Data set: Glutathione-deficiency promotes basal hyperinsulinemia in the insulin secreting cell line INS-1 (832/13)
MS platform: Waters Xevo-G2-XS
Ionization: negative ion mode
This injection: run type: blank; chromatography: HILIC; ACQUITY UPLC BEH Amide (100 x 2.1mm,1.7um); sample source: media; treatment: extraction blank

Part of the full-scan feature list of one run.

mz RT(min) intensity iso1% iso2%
239.017 8.94 4.2e3 - -
256.958 8.96 1.0e4 - -
398.115 8.96 4.8e3 - -
244.958 8.97 3.8e3 - -
239.014 8.98 4.3e3 - -
258.918 8.98 3.5e3 24 -
221.028 9.00 4.8e3 - -
244.961 9.00 3.8e3 - -
387.047 9.00 3.7e3 - -
238.091 9.01 3.4e3 - -
214.916 9.02 5.1e3 - -
398.114 9.02 4.8e3 - -
274.883 9.03 8.5e3 - -
312.894 9.05 4.5e3 - -
398.122 9.06 5.1e3 - -
238.094 9.08 3.6e3 - -
352.856 9.11 3.3e3 - -
338.892 9.11 3.2e3 17 -
280.105 9.12 5.4e3 - -
274.879 9.13 1.0e4 22 -
398.115 9.15 5.3e3 - -
274.883 9.17 9.0e3 - -
214.913 9.17 5.4e3 - -
265.146 9.18 5.1e3 - -
244.958 9.19 4.1e3 - -
250.980 9.19 3.8e3 - -
256.962 9.20 1.4e4 - -
387.044 9.20 3.3e3 31 -
221.031 9.21 4.9e3 - -
286.914 9.22 8.2e3 - -
221.028 9.25 5.2e3 - -
308.098 9.25 4.4e3 - -
239.014 9.25 3.4e3 - -
250.980 9.25 3.6e3 - -
469.153 9.26 3.5e3 - -
166.982 9.27 5.0e3 - -
346.973 9.27 3.2e3 - -
198.990 9.27 3.8e3 - -
234.917 9.28 2.1e4 - -
272.883 9.28 3.4e3 - -
469.201 9.29 3.7e3 - -
244.961 9.30 4.5e3 - -
256.958 9.30 1.4e4 18 -
177.902 9.30 5.2e3 - -
286.914 9.31 8.0e3 - -
469.149 9.31 3.3e3 - -
221.031 9.33 5.1e3 - -
239.014 9.33 3.2e3 - -
280.101 9.33 4.9e3 - -
255.880 9.33 2.9e3 - -
288.908 9.35 4.1e3 - -
387.043 9.35 3.3e3 - -
286.914 9.36 8.4e3 - -
273.889 9.36 4.6e3 - -
280.105 9.36 4.5e3 - -
274.879 9.37 1.1e4 26 -
258.922 9.37 4.3e3 - -
195.906 9.37 3.3e3 - -
221.028 9.40 5.3e3 - -
244.958 9.40 4.5e3 - -
238.091 9.40 2.9e3 - -
312.890 9.41 4.3e3 - -
248.970 9.41 6.9e3 - -
256.962 9.42 1.4e4 - -
280.101 9.42 4.8e3 - -
239.014 9.43 3.2e3 - -
238.094 9.43 3.0e3 - -
234.914 9.44 2.0e4 - -
194.905 9.45 1.7e4 - -
312.894 9.45 4.0e3 - -
184.993 9.45 3.1e3 - -
312.891 9.48 3.9e3 - -
286.914 9.48 8.0e3 - -
244.958 9.48 4.5e3 - -
469.153 9.48 3.5e3 - -
398.115 9.49 5.9e3 - -
217.001 9.49 3.0e3 - -
371.104 9.50 4.4e3 - -
309.099 9.50 3.2e3 - -
221.031 9.51 5.0e3 - -
234.917 9.53 2.1e4 - -
233.923 9.53 1.1e4 - -
258.922 9.53 4.2e3 - -
173.090 9.53 3.7e3 - -
173.956 9.53 1.7e4 - -
273.889 9.54 3.8e3 - -
313.931 9.54 3.3e3 - -
294.883 9.55 9.0e3 15 -
156.943 9.55 5.0e3 - -
250.980 9.55 4.5e3 - -
316.928 9.55 3.9e3 32 -
370.868 9.55 9.3e3 26 41
310.901 9.55 8.3e3 - -
352.861 9.55 5.3e3 - -
244.958 9.55 4.4e3 21 -
304.927 9.55 4.0e3 28 -
272.883 9.55 3.4e3 - -
292.891 9.56 3.4e4 - -
258.918 9.56 4.4e3 - -
334.938 9.56 3.4e3 - -
257.960 9.56 2.9e3 - -
256.962 9.56 1.6e4 - -
155.945 9.56 6.3e3 - -
178.982 9.56 4.5e3 - -
280.101 9.56 3.0e3 - -
214.913 9.57 7.6e3 17 -
293.890 9.57 6.4e3 - -
352.857 9.57 4.5e3 - -
274.879 9.57 1.3e4 - -
286.914 9.57 1.1e4 - -
336.897 9.57 6.0e3 28 -
208.933 9.59 1.0e4 - -
286.910 9.59 9.8e3 19 47
258.918 9.59 3.8e3 - -
210.930 9.61 5.0e3 - -
353.208 9.63 3.0e3 - -
286.914 9.65 9.0e3 - -
221.028 9.65 5.5e3 22 -
258.922 9.65 2.9e3 - -
601.365 9.66 3.3e3 - -
258.918 9.67 3.0e3 - -
309.171 9.69 3.1e3 - -
381.231 9.70 3.7e4 18 6
421.225 9.70 8.9e3 21 -
325.512 9.70 8.0e3 - -
473.282 9.70 5.6e3 - -
338.208 9.70 5.2e3 - -
353.213 9.70 4.4e3 - -
485.218 9.70 3.2e3 - -
425.257 9.70 3.5e4 20 -
293.179 9.70 3.2e4 14 -
341.198 9.70 1.7e4 17 -
297.152 9.70 1.5e4 18 -
557.335 9.70 7.6e3 30 12
321.209 9.70 6.1e3 20 -
513.309 9.71 1.5e4 26 9
417.210 9.71 5.1e3 29 12
337.204 9.72 2.9e4 - -
469.284 9.72 2.5e4 22 8
265.146 9.72 1.0e4 - -
256.958 9.72 6.5e3 - -
221.028 9.72 4.5e3 - -
307.194 9.72 7.0e3 - -
183.011 9.72 5.5e3 16 -
601.360 9.72 4.1e3 - -
326.370 9.72 3.7e3 - -
485.225 9.72 3.1e3 - -
274.883 9.73 4.9e3 - -
295.263 9.75 3.0e4 20 -
255.395 9.75 7.2e3 - -
221.031 9.75 4.2e3 - -
257.237 9.77 4.1e3 11 -
501.133 9.77 2.9e3 44 -
269.246 9.82 7.3e3 - -
425.122 9.89 4.2e3 - -
398.119 9.89 3.0e3 - -
282.251 9.91 5.3e3 - -
232.925 9.94 3.4e3 17 -
265.073 9.97 2.9e3 - -
156.011 9.99 4.4e3 - -
212.223 10.01 3.6e4 - -
212.339 10.02 1.2e4 - -
300.952 10.02 4.7e3 - -
135.970 10.02 3.8e3 - -
280.962 10.04 3.4e3 - -
258.922 10.05 2.9e3 - -
242.101 10.07 5.7e3 - -
140.998 10.07 4.7e3 - -
238.094 10.07 4.2e3 - -
121.013 10.07 3.3e3 - -
109.966 10.07 2.9e3 - -
96.976 10.07 1.3e4 - -
173.956 10.07 1.2e4 - -
77.968 10.08 7.0e3 - -
222.031 10.08 3.5e3 - -
310.140 10.08 3.3e3 - -
431.149 10.08 2.9e3 31 -
180.986 10.08 2.9e3 - -
178.983 10.09 2.6e4 - -
221.031 10.09 2.3e4 - -
95.978 10.09 1.8e4 - -
78.960 10.09 6.7e3 - -
166.982 10.09 5.4e3 - -
75.961 10.09 4.0e3 - -
176.928 10.09 3.1e3 - -
295.129 10.09 2.9e3 - -
218.975 10.09 3.7e3 16 -
256.962 10.10 1.6e4 - -
174.954 10.10 9.2e3 7 -
268.128 10.10 4.3e3 - -
232.925 10.11 2.5e4 - -
92.963 10.11 7.6e3 - -
292.891 10.11 3.1e3 27 25
234.923 10.11 3.0e3 - -
257.960 10.11 2.9e3 - -
136.936 10.12 4.8e3 - -
233.923 10.12 3.6e3 - -
239.087 10.12 2.9e3 - -
179.984 10.13 3.1e3 - -
346.973 10.15 3.0e3 - -
257.241 10.16 3.0e3 - -
214.913 10.17 5.7e3 - -
269.249 10.17 7.2e3 - -
281.250 10.19 2.9e4 19 -
281.247 10.21 3.2e4 18 -
257.241 10.21 3.5e3 - -
255.395 10.21 3.2e3 - -
122.974 10.21 3.4e3 - -
248.079 10.22 5.2e3 - -
256.962 10.23 1.2e4 - -
254.983 10.24 6.5e3 - -
235.074 10.25 4.2e3 - -
346.976 10.25 3.0e3 - -
227.201 10.26 2.9e3 - -
239.087 10.27 3.4e3 - -
279.163 10.28 2.9e3 - -
259.073 10.31 3.6e3 - -
135.943 10.34 8.0e3 - -
235.074 10.34 4.5e3 - -
238.094 10.36 6.0e3 - -
280.962 10.37 2.8e3 - -
239.090 10.38 3.6e3 - -
279.163 10.40 3.0e3 - -
248.079 10.40 4.8e3 30 -
239.087 10.40 3.1e3 - -
425.253 10.43 3.3e3 - -
242.104 10.43 5.0e3 - -
238.091 10.45 5.1e3 - -
239.090 10.47 3.3e3 23 -
137.939 10.49 3.7e3 - -
235.077 10.49 5.0e3 - -
346.973 10.51 2.9e3 - -
221.028 10.52 8.5e3 - -
309.176 10.52 3.0e3 - -
235.074 10.53 4.7e3 - -
238.094 10.55 4.6e3 - -
269.246 10.57 4.6e3 24 -
214.913 10.57 3.4e3 - -
198.995 10.57 2.9e3 - -
221.031 10.58 7.9e3 - -
242.101 10.59 4.8e3 - -
425.255 10.63 2.8e3 - -
309.173 10.64 3.1e3 - -
281.247 10.64 2.4e4 - -
248.076 10.69 3.4e3 29 -
341.198 10.69 4.7e3 - -
265.146 10.70 1.1e4 - -
309.170 10.70 2.9e3 - -
178.841 10.73 3.9e3 - -
221.031 10.73 6.5e3 - -
235.077 10.74 4.5e3 - -
281.250 10.75 2.3e4 - -
309.175 10.75 3.2e3 - -
235.074 10.77 4.5e3 - -
238.094 10.77 4.6e3 - -
269.246 10.81 5.5e3 23 -
235.077 10.82 4.0e3 - -
281.250 10.85 2.4e4 - -
337.206 10.85 3.2e3 - -
242.104 10.86 4.2e3 - -
238.094 10.87 4.4e3 - -
346.976 10.87 2.9e3 - -
269.249 10.89 5.8e3 - -
265.149 10.89 1.1e4 - -
235.077 10.89 4.2e3 - -
282.251 10.92 5.0e3 - -
313.171 10.92 3.7e3 - -
279.163 10.92 3.3e3 - -
221.028 10.94 6.1e3 - -
214.913 10.98 3.6e3 - -
254.983 10.98 3.5e3 - -
265.146 10.99 1.2e4 - -
241.216 10.99 2.9e3 - -
346.976 11.04 3.0e3 - -
341.198 11.10 3.7e3 - -
309.174 11.10 3.6e3 - -
214.916 11.10 3.5e3 - -
238.094 11.10 3.4e3 - -
214.913 11.13 3.3e3 21 -
256.962 11.15 7.6e3 17 -
256.958 11.15 7.5e3 - -
221.031 11.19 5.1e3 22 -
214.916 11.19 3.4e3 - -
265.149 11.22 1.1e4 - -
267.067 11.22 3.3e3 - -
281.247 11.22 2.7e4 - -
214.913 11.23 3.9e3 - -
241.216 11.24 3.1e3 23 -
221.031 11.26 5.3e3 - -
135.944 11.26 5.8e3 - -
341.197 11.27 4.2e3 - -
254.908 11.29 3.6e3 - -
178.841 11.31 4.5e3 - -
235.074 11.35 3.7e3 - -
242.101 11.36 3.5e3 - -
176.843 11.37 2.9e3 - -
221.031 11.38 5.2e3 - -
254.905 11.38 4.1e3 - -
136.936 11.38 2.9e3 - -
282.251 11.39 5.4e3 - -
265.149 11.41 1.1e4 - -
341.198 11.41 3.8e3 - -
269.249 11.41 5.9e3 - -
353.206 11.41 2.9e3 23 -
214.913 11.45 5.3e3 - -
265.146 11.46 1.2e4 - -
265.149 11.48 1.3e4 - -
241.216 11.48 3.3e3 - -
281.247 11.51 2.6e4 - -
233.923 11.51 3.1e3 - -
265.146 11.51 1.2e4 - -
254.905 11.51 5.2e3 17 -
221.031 11.52 5.2e3 - -
248.079 11.52 4.3e3 - -
227.201 11.55 3.0e3 - -
254.908 11.57 5.6e3 - -
235.074 11.59 3.7e3 - -
351.250 11.59 4.0e3 - -
269.246 11.60 5.0e3 28 -
233.923 11.63 3.8e3 - -
278.937 11.63 3.4e3 - -
254.908 11.64 6.7e3 - -
235.074 11.66 3.2e3 - -
265.146 11.67 1.3e4 - -
257.237 11.68 3.2e3 - -
242.101 11.69 3.5e3 - -
281.250 11.70 2.6e4 - -
309.170 11.70 3.7e3 - -
221.031 11.72 5.2e3 - -
218.975 11.72 2.9e3 - -
235.077 11.74 3.2e3 - -
233.926 11.74 4.2e3 - -
254.905 11.75 6.7e3 - -
233.923 11.77 4.3e3 - -
248.079 11.77 4.4e3 18 -
351.253 11.79 4.6e3 - -
221.028 11.80 5.6e3 - -
241.216 11.80 3.5e3 - -
313.171 11.81 3.3e3 - -
235.074 11.83 3.0e3 - -
267.063 11.83 2.9e3 - -
242.101 11.85 3.5e3 - -
278.944 11.86 3.7e3 - -
254.908 11.86 7.0e3 - -
241.219 11.87 3.1e3 - -
265.146 11.88 1.2e4 - -
265.149 11.88 1.2e4 - -
267.063 11.88 2.9e3 - -
257.241 11.88 2.9e3 - -
233.923 11.89 5.0e3 - -
281.250 11.90 2.6e4 - -
278.941 11.90 4.0e3 - -
241.216 11.92 3.4e3 27 -
